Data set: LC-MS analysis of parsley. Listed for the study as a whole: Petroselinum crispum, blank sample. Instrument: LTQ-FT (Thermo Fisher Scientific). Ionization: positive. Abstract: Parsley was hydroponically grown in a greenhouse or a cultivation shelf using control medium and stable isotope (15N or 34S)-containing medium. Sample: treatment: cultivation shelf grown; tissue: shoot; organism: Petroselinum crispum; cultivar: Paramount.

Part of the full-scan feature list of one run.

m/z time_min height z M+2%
905.2726 55.94 8.2e5 1 15
617.1685 55.97 3.4e5 1 9
721.1985 56.06 3.0e5 1 7
1192.3530 56.09 4.0e5 1 28
1175.2549 56.09 2.2e5 1 22
1175.3253 56.12 2.3e6 1 23
1011.2778 56.12 1.2e6 1 17
847.2304 56.12 8.3e5 1 10
865.2419 56.12 1.7e5 1 -
614.3188 56.18 2.4e5 - -
552.8857 56.18 2.1e5 - -
517.7174 56.21 1.9e5 - -
843.0974 56.21 1.6e5 - -
413.1079 56.24 1.8e6 1 -
964.8265 56.24 2.0e5 - -
967.4217 56.24 1.5e5 - -
395.0969 56.27 5.6e6 1 2
808.2028 56.27 3.3e5 1 -
1184.2835 56.27 2.5e5 - -
962.2450 56.27 1.7e5 - -
1348.3313 56.27 1.5e5 1 -
559.1441 56.30 8.2e6 - -
1117.2188 56.30 5.3e5 - -
577.1751 56.30 5.2e5 1 -
691.0907 56.30 1.8e5 - -
1118.2868 56.33 3.9e6 1 -
614.3245 56.33 2.1e5 - -
552.8928 56.33 2.0e5 - -
1347.3279 56.36 2.4e5 - -
541.1345 56.36 2.1e5 - -
519.2122 56.36 1.8e5 1 -
789.1873 56.39 2.8e6 1 10
576.1714 56.39 1.9e6 - -
807.1994 56.39 7.8e5 - -
436.1241 56.39 3.2e5 1 -
561.1512 56.39 2.6e5 1 -
614.3112 56.39 2.5e5 - -
691.1024 56.39 2.0e5 - -
562.9528 56.39 1.7e5 - -
750.2051 56.39 1.5e5 - -
953.2351 56.42 1.7e6 1 15
1183.2801 56.42 4.4e5 - -
559.1300 56.42 3.5e5 - -
614.3040 56.42 2.0e5 - -
552.8748 56.42 1.7e5 - -
1117.2814 56.45 7.3e6 - -
1120.2952 56.45 3.9e5 1 -
789.1564 56.45 2.2e5 1 10
395.0907 56.45 1.9e5 - -
560.1481 56.48 2.0e6 - -
1118.2223 56.48 3.0e5 - -
614.2878 56.48 2.1e5 - -
552.8630 56.48 1.7e5 - -
691.0724 56.48 1.7e5 - -
1134.3124 56.54 9.9e5 1 22
865.1748 56.63 1.8e5 2 -
654.0911 56.69 1.5e5 1 -
631.2764 56.78 2.1e5 1 -
833.2490 56.96 9.1e5 1 10
473.1441 56.96 3.6e5 1 3
1191.2825 57.11 2.2e5 1 24
651.1555 57.11 1.7e5 1 -
305.1017 57.96 5.7e5 1 1
559.1447 58.18 2.3e5 1 -
735.2109 58.20 2.1e6 1 7
663.3020 58.23 8.1e5 1 7
735.2123 58.93 2.3e5 1 9
559.1442 59.12 5.5e5 1 3
645.2915 59.12 4.5e5 1 6
645.2902 60.17 6.0e6 1 4
645.2720 60.20 1.9e5 1 9
613.2662 60.20 1.6e5 1 8
1112.3731 62.70 2.9e5 1 -
1148.3909 62.70 1.6e5 - -
1111.8723 62.82 2.7e5 1 2
1112.6237 62.82 1.9e5 - -
1112.1222 62.91 3.4e5 - -
316.2844 64.74 4.0e5 1 -
649.3427 65.14 2.4e5 1 6
217.0494 67.78 2.2e5 1 -
1209.8990 68.44 1.6e5 - -
1335.0461 69.46 2.2e5 3 -
1002.0359 69.46 1.7e5 1 -
1456.0841 70.80 2.0e5 1 -
1455.7496 70.80 1.5e5 1 -
1092.3165 70.88 2.0e5 1 -
1092.0655 70.88 1.7e5 2 -
583.2549 71.03 1.5e5 1 6
247.0599 71.27 6.0e5 1 -
217.0493 71.33 5.8e5 1 -
217.0494 71.57 1.2e6 1 1
217.0494 71.69 9.6e5 1 -
677.3735 71.72 6.0e5 1 8
694.3999 71.72 2.7e5 1 9
659.3631 71.72 1.9e5 1 -
217.0495 71.84 4.7e5 1 -
387.1799 72.45 4.6e5 1 3
790.3785 72.45 4.2e5 1 13
811.3085 72.45 2.5e5 1 7
404.2065 72.48 2.6e5 1 2
